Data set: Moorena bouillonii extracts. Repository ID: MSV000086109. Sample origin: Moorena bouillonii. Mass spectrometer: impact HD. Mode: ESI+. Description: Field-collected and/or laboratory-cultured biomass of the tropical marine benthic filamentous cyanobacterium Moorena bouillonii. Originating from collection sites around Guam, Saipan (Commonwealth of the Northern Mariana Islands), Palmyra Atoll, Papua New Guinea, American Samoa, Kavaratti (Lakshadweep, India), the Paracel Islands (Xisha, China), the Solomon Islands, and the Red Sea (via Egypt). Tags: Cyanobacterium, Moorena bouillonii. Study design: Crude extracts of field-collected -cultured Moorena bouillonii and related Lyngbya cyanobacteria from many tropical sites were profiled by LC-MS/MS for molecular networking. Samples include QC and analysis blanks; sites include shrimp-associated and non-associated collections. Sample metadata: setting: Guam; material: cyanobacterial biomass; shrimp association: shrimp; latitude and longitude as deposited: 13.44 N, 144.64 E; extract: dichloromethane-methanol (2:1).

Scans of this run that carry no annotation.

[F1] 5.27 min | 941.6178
strong (>30%): 446.3198
medium (5-30%): 364.3136 365.3172 447.3230 482.2976 483.3010 484.2959
weak (<5%): 400.2916

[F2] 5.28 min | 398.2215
strong (>30%): 362.2430 398.2213
medium (5-30%): 126.0118 169.0348 182.0438 363.2466 364.2427 364.3129

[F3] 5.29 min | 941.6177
strong (>30%): 446.3196
medium (5-30%): 364.3133 365.3168 447.3229 482.2970 483.3005 484.2951

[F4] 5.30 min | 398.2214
strong (>30%): 362.2431 364.3131 398.2213
medium (5-30%): 126.0118 169.0347 182.0434 363.2469 364.2450
weak (<5%): 304.1985 365.3168

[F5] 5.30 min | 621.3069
strong (>30%): 535.2689 536.2717 540.0042 621.3074
medium (5-30%): 393.9641 415.9669 455.9830 475.9900 477.9856 537.2754 558.0148
weak (<5%): 331.9447 413.9711 541.0070

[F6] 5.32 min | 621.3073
strong (>30%): 535.2686 536.2710 540.0035 621.3070
medium (5-30%): 393.9642 455.9830 475.9895 477.9849 537.2750 558.0144
weak (<5%): 413.9716 415.9668

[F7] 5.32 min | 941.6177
strong (>30%): 446.3196
medium (5-30%): 364.3132 365.3163 447.3228 482.2975 483.3009 484.2952

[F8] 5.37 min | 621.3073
strong (>30%): 535.2684 536.2714 540.0038 621.3068
medium (5-30%): 393.9637 455.9833 475.9902 477.9850 533.2534 537.2750 545.2533 558.0150
weak (<5%): 413.9696 415.9665 605.2742

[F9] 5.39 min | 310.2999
strong (>30%): 72.0110 310.2997
medium (5-30%): 114.0641 128.0817 142.0993 156.1163 170.1326
weak (<5%): 69.0359 73.0141 83.0540 95.0564 97.0714 100.0467 116.0794 184.1500 198.1671 212.1851 226.1999 240.2180 254.2331 268.2526 268.2876

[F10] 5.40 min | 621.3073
strong (>30%): 477.9857 535.2689 540.0040 558.0152 621.3066
medium (5-30%): 289.9310 310.3000 331.9441 351.9511 393.9630 413.9712 415.9665 455.9825 457.9790 475.9900 533.2523 536.2711 541.0056 545.2521 546.2563 573.2474 605.2760
weak (<5%): 269.9232 353.9465 478.9848 534.2551

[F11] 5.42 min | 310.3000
strong (>30%): 72.0109 310.2993
medium (5-30%): 100.0470 114.0642 128.0815 142.0987 156.1154 170.1328 184.1502
weak (<5%): 73.0146 83.0537 95.0554 97.0706 198.1673 212.1838 226.2008 240.2163 254.2328 256.2497 268.2507 268.2874

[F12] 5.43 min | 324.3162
strong (>30%): 242.2332
medium (5-30%): 243.2362 324.3156

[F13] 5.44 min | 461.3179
strong (>30%): 424.2376 461.3197
medium (5-30%): 81.0384 95.0552 105.0399 121.0748 161.1095 187.0558 364.3134 365.3133 388.2619 392.3084 400.2925 425.2428 426.2331 427.2388
weak (<5%): 117.0434 147.0918 159.0955 162.0908 169.0355 171.0598 223.0473 239.0865 253.1049 299.0527 389.2664 428.2693

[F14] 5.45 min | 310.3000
strong (>30%): 72.0110 310.3001
medium (5-30%): 100.0465 114.0642 128.0813 142.0988 156.1165 170.1331
weak (<5%): 69.0360 83.0541 97.0712 184.1499 198.1669 212.1843 226.2000 240.2173 254.2345 256.2501 268.2517 268.2878

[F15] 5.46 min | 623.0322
strong (>30%): 477.9853 540.0040 623.0311
medium (5-30%): 289.9322 310.2997 331.9440 351.9519 393.9638 413.9710 415.9669 455.9831 457.9789 475.9902 541.0063 558.0148
weak (<5%): 269.9230 287.9358 291.9268 353.9469 478.9838

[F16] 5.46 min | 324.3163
strong (>30%): 242.2330
medium (5-30%): 243.2367 324.3158

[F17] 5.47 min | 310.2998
strong (>30%): 72.0109 310.2995
medium (5-30%): 114.0638 128.0816 142.0990 156.1159 170.1330 184.1498
weak (<5%): 83.0540 97.0714 100.0465 135.0919 198.1664 212.1838 226.1995 240.2167 254.2344 256.2491 268.2500 268.2860

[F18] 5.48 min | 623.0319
strong (>30%): 477.9861 540.0039 623.0314
medium (5-30%): 289.9324 331.9443 351.9521 393.9641 413.9717 415.9669 455.9827 457.9807 475.9895 541.0069 558.0153
weak (<5%): 290.9160 310.3006 353.9478 478.9852

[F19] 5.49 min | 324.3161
strong (>30%): 242.2328
medium (5-30%): 243.2364 324.3159

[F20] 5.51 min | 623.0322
strong (>30%): 477.9856 540.0044 623.0314
medium (5-30%): 289.9310 331.9445 351.9517 393.9635 413.9703 415.9666 455.9828 457.9785 475.9901 541.0059 558.0154
weak (<5%): 329.9482 353.9476 478.9846

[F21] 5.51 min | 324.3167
strong (>30%): 242.2332
medium (5-30%): 243.2369 256.2496 324.3152

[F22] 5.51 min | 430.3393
strong (>30%): 362.3339 363.3358 394.3600
medium (5-30%): 83.0539 95.0561 100.0829 109.0730 119.0599 135.0923 161.1103 182.1334 245.2107 263.2242 280.2501 312.2802 395.3672 396.2064 398.3108 400.3068
weak (<5%): 93.0393 114.0643 121.0766 123.0894 147.0934 196.1499 281.2564 360.2321 398.2022

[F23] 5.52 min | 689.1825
strong (>30%): 669.1708 671.1706 687.1806 689.1802
medium (5-30%): 404.3462 483.2203 548.2386 549.2472 563.1500 565.1389 566.1387 593.1514 595.1570 607.2565 609.1444 611.1539 619.1299 621.1309 630.1595 637.1474 638.1491 639.1438 670.1775 672.1718 673.1741 686.5581 687.4402 687.5539

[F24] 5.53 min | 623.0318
strong (>30%): 540.0042 623.0316
medium (5-30%): 289.9319 331.9448 351.9521 393.9641 413.9708 415.9670 455.9825 457.9804 475.9902 477.9856 541.0056 558.0140
weak (<5%): 333.9406 353.9474 395.9604

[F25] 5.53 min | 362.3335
strong (>30%): 105.0410 348.2629 362.3329
medium (5-30%): 79.0221 81.0377 83.0545 95.0542 97.0340 97.0726 100.0465 106.0439 107.0569 109.0736 111.0525 121.0749 122.0694 133.0748 147.0944 149.1104 151.0901 152.0310 153.0393 175.1284 189.1438 245.2093 263.2238 280.2499 360.3196

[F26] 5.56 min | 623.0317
strong (>30%): 477.9858 540.0042 623.0319
medium (5-30%): 289.9318 331.9445 351.9523 393.9647 413.9714 415.9662 455.9829 475.9897 541.0070 558.0150
weak (<5%): 269.9231 287.9364 290.9154 291.9266 353.9474 457.9782 478.9858

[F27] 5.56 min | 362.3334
strong (>30%): 105.0415
medium (5-30%): 83.0536 95.0561 109.0740 122.0701 123.0900 153.0374 256.2495 348.2636 360.3183 362.3329
weak (<5%): 103.0256 106.0447 263.2230 280.2488

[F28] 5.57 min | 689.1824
strong (>30%): 669.1711 671.1671 687.1828 689.1811
medium (5-30%): 332.2790 404.3466 549.2463 565.1349 593.1512 595.1470 608.2558 609.1486 611.1477 628.1740 629.1616 637.1428 638.1461 639.1415 640.1460 641.1611 655.1563 670.1732 672.1700 686.5144 686.5574 687.2811 687.4227 687.5428

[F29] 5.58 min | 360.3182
strong (>30%): 105.0414
medium (5-30%): 95.0561 106.0448 122.0699 256.2503 360.3178
weak (<5%): 83.0551 103.0259 109.0732

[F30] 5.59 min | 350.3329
strong (>30%): 350.3322
medium (5-30%): 81.0382 83.0524 85.0692 93.0415 95.0559 97.0349 97.0711 100.0474 109.0723 117.0441 121.0751 123.0921 125.0699 128.0825 135.0929 139.0871 149.1098 191.1597 233.2109 268.2511
weak (<5%): 230.1222

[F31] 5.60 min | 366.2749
strong (>30%): 348.2627
medium (5-30%): 152.0301 153.0376 154.0439 166.0479 306.2161 349.2666 350.2627 366.2710

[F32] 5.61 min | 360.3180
strong (>30%): 105.0413
medium (5-30%): 106.0450 122.0701 360.3184

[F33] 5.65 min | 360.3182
strong (>30%): 105.0416
medium (5-30%): 81.0375 83.0546 95.0556 97.0701 100.0469 100.0810 109.0731 111.0544 114.0633 119.0594 122.0694 135.0907 151.0872 161.1124 196.1499 210.1690 245.2128 256.2472 263.2269 280.2519 341.1319 360.3186
weak (<5%): 117.0422 137.1066 140.0823

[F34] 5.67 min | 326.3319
strong (>30%): 256.2496 326.3317
medium (5-30%): 257.2527
weak (<5%): 88.0451 102.0627 158.1322

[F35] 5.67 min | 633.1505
strong (>30%): 633.1494
medium (5-30%): 223.0490 225.0438 285.0009 286.9948 299.0506 355.0602 356.0621 357.0597 373.0894 630.2386
weak (<5%): 73.0132 165.1059 224.0476 226.0294 227.0251 266.9843 285.9999 300.0522 301.0466 358.0611 359.0184 361.0188 431.0805 559.2709 619.2876 630.5463 631.4151

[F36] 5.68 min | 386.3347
strong (>30%): 386.3339
medium (5-30%): 105.0410 122.0705 304.2528
weak (<5%): 81.0383 83.0543 97.0366 106.0443 107.0577 109.0743 121.0774 123.0904 125.1062 135.0920 149.1085 151.1266 163.1268 177.1047 177.1430 187.1318 189.1446 225.0264 243.1958 259.2284 261.2402 305.2571 306.2612 326.3339

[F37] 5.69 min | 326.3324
strong (>30%): 256.2500 326.3317
medium (5-30%): 257.2530
weak (<5%): 88.0447 102.0625

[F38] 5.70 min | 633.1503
strong (>30%): 633.1497
medium (5-30%): 223.0477 299.0502 301.0496 355.0626 356.0639 357.0595
weak (<5%): 73.0133 224.0476 225.0420 226.0322 227.0269 266.9849 281.0378 283.0352 284.9981 285.9979 286.9952 300.0501 302.0486 343.0029 358.0600 359.0200 360.0239 361.0189 372.0940 373.0923 431.0787

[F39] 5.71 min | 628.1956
strong (>30%): 223.0470 284.9977 299.0506 355.0610 356.0617
medium (5-30%): 73.0132 149.0216 167.0342 224.0483 225.0272 266.9863 281.0377 285.9974 286.9964 297.0718 300.0510 301.0485 341.0095 357.0591 359.0204 360.0213 361.0179 371.0934 372.0939 373.0834 429.0834
weak (<5%): 207.0144 303.0089

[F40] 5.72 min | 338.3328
strong (>30%): 256.2495
medium (5-30%): 257.2532 338.3326

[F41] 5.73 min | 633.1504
strong (>30%): 633.1498
medium (5-30%): 223.0472 299.0504 355.0612 356.0617 357.0593
weak (<5%): 73.0134 149.0214 224.0474 225.0305 225.0415 227.0248 281.0386 284.9975 285.9975 286.9947 300.0522 301.0493 358.0594 359.0221 359.0597 360.0206 361.0168 362.0150 371.0929 372.0956 373.0920 431.0805

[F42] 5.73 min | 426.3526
strong (>30%): 366.3287 394.3250
medium (5-30%): 162.0908 367.3318 395.3288
weak (<5%): 102.0624

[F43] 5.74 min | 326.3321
strong (>30%): 256.2498 326.3321
medium (5-30%): 257.2537
weak (<5%): 88.0448 102.0623

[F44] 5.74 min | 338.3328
strong (>30%): 256.2497
medium (5-30%): 257.2532 338.3327

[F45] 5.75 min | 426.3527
strong (>30%): 366.3287 394.3246
medium (5-30%): 162.0907 367.3320 395.3290
weak (<5%): 102.0626

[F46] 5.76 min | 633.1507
strong (>30%): 633.1494
medium (5-30%): 223.0477 299.0510 355.0615 356.0621 357.0597
weak (<5%): 73.0134 149.0219 167.0340 224.0482 225.0422 226.0282 227.0240 266.9848 283.0389 284.9976 285.9981 286.9948 300.0506 301.0486 358.0605 359.0199 359.0547 360.0233 361.0203 371.0934 373.0916 431.0820

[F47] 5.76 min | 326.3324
strong (>30%): 256.2496 326.3318
medium (5-30%): 257.2533
weak (<5%): 88.0444 102.0621 158.1308

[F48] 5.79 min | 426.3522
strong (>30%): 366.3287 394.3247
medium (5-30%): 162.0907 367.3320 395.3287

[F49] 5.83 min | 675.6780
strong (>30%): 338.3327 673.3007
medium (5-30%): 256.2500 339.3358
weak (<5%): 537.2252 581.2164

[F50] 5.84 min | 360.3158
strong (>30%): 83.0560 95.0548 97.0712 105.0398 109.0735 111.0532 125.0700 126.0124 135.0949 149.1087 169.0340 240.2556 247.2285 282.2690 306.2119 360.3164
medium (5-30%): 91.0246 93.0395 100.0464 114.0626 120.0158 121.0748 128.0811 198.1665 251.1220 344.2331

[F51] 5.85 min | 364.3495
strong (>30%): 364.3492
medium (5-30%): 83.0540 97.0718 100.0467 111.0531 114.0643 121.0746 125.0702 135.0924 149.1090 247.2270 265.2407 282.2670
weak (<5%): 69.0361 95.0561 97.0359 100.0829 107.0578 109.0734 111.0888 128.0818 139.0873 142.0989 153.1045 156.1157 163.1260 169.0342 283.2703
